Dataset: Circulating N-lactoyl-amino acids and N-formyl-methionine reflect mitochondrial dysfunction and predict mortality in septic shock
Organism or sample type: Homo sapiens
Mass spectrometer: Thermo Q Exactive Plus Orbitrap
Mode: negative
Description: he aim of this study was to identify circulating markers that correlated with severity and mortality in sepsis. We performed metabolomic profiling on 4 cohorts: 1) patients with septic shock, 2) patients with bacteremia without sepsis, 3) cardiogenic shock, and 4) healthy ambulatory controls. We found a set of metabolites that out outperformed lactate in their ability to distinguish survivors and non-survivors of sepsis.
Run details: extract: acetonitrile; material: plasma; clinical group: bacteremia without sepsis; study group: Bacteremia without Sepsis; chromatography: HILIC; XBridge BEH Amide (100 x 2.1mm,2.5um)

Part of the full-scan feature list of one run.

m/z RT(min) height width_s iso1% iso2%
84.951 1.61 1.7e5 6 - -
254.176 1.61 1.7e5 4 - -
264.124 1.61 1.5e5 4 - -
593.369 1.61 1.4e5 4 - -
153.103 1.61 1.4e5 4 - -
285.125 1.61 1.2e5 11 - -
224.971 1.61 1.2e5 9 - -
154.051 1.61 1.1e5 6 - -
277.145 1.61 1.0e5 8 - -
267.091 1.61 1.0e5 19 - -
325.202 1.61 9.5e4 6 - -
509.385 1.61 9.5e4 5 - -
127.051 1.61 9.1e4 5 - -
319.166 1.61 8.8e4 18 - -
461.327 1.61 7.0e4 8 - -
463.344 1.61 6.5e4 6 - -
207.103 1.61 6.2e4 10 - -
201.113 1.61 6.0e4 6 - -
168.067 1.61 4.7e4 9 - -
761.581 1.63 4.9e5 7 47 10
173.118 1.63 4.1e5 8 - -
249.007 1.63 2.0e5 6 - -
261.161 1.63 1.8e5 9 - -
425.201 1.63 1.5e5 7 - -
138.056 1.63 1.3e5 16 - -
205.087 1.63 1.3e5 4 - -
161.097 1.63 8.1e4 5 - -
787.597 1.63 7.3e4 9 - -
259.145 1.63 7.0e4 11 - -
406.224 1.63 5.6e4 14 - -
263.129 1.65 5.9e5 7 17 -
227.202 1.65 4.9e5 7 - -
423.239 1.65 4.2e5 7 24 -
85.030 1.65 2.3e5 15 - -
439.374 1.65 1.5e5 5 - -
493.280 1.65 1.2e5 5 - -
424.198 1.65 1.0e5 6 - -
164.039 1.65 8.3e4 6 - -
886.618 1.65 5.8e4 5 - -
207.066 1.65 5.7e4 7 - -
139.088 1.65 5.6e4 11 - -
283.109 1.67 7.7e5 13 19 -
222.114 1.67 4.1e5 5 - -
211.059 1.67 3.4e5 15 - -
178.051 1.67 2.1e5 14 - -
133.066 1.67 2.1e5 4 - -
177.040 1.67 1.9e5 14 - -
281.101 1.67 8.8e4 5 - -
577.375 1.67 8.3e4 6 - -
197.082 1.67 7.0e4 7 - -
128.072 1.67 6.9e4 19 - -
368.146 1.67 6.9e4 9 - -
303.135 1.67 6.3e4 11 - -
428.230 1.67 4.3e4 12 - -
111.009 1.67 3.8e4 24 - -
461.997 1.69 5.7e5 5 14 9
129.062 1.69 4.5e5 7 - -
129.092 1.69 4.2e5 15 - -
455.029 1.69 3.6e5 5 - -
457.026 1.69 3.2e5 5 - -
565.363 1.69 2.9e5 6 - -
395.007 1.69 2.5e5 4 - -
527.068 1.69 2.2e5 5 - -
397.004 1.69 2.2e5 4 - -
336.160 1.69 2.0e5 5 - -
129.063 1.69 1.9e5 7 - -
548.158 1.69 1.9e5 5 - -
481.281 1.69 1.5e5 6 - -
819.552 1.69 1.4e5 12 53 -
389.270 1.69 1.2e5 9 - -
200.093 1.69 7.2e4 23 - -
267.631 1.69 7.1e4 5 - -
487.328 1.69 7.0e4 5 - -
602.347 1.71 4.7e5 5 35 -
563.347 1.71 2.3e5 5 - -
113.036 1.71 1.2e5 19 - -
585.353 1.71 1.0e5 5 - -
511.257 1.71 9.4e4 6 - -
583.338 1.71 9.2e4 5 - -
261.631 1.71 5.6e4 6 - -
366.131 1.71 4.1e4 6 - -
537.331 1.73 8.2e5 6 32 -
520.162 1.73 7.9e5 6 26 -
524.278 1.73 4.3e5 6 27 -
449.255 1.73 3.3e5 6 - -
561.331 1.73 2.1e5 6 31 -
581.321 1.73 1.5e5 6 - -
583.158 1.73 1.4e5 5 - -
526.295 1.73 8.7e4 7 - -
512.250 1.73 8.4e4 5 - -
370.135 1.73 7.8e4 6 - -
92.025 1.73 6.6e4 15 - -
328.162 1.75 9.8e5 6 35 -
500.278 1.75 6.6e5 6 25 -
557.320 1.75 4.9e5 7 29 -
480.310 1.75 3.4e5 7 26 -
341.170 1.75 2.8e5 6 50 -
556.326 1.75 1.6e5 7 - -
624.388 1.75 1.2e5 6 - -
197.155 1.75 9.4e4 10 - -
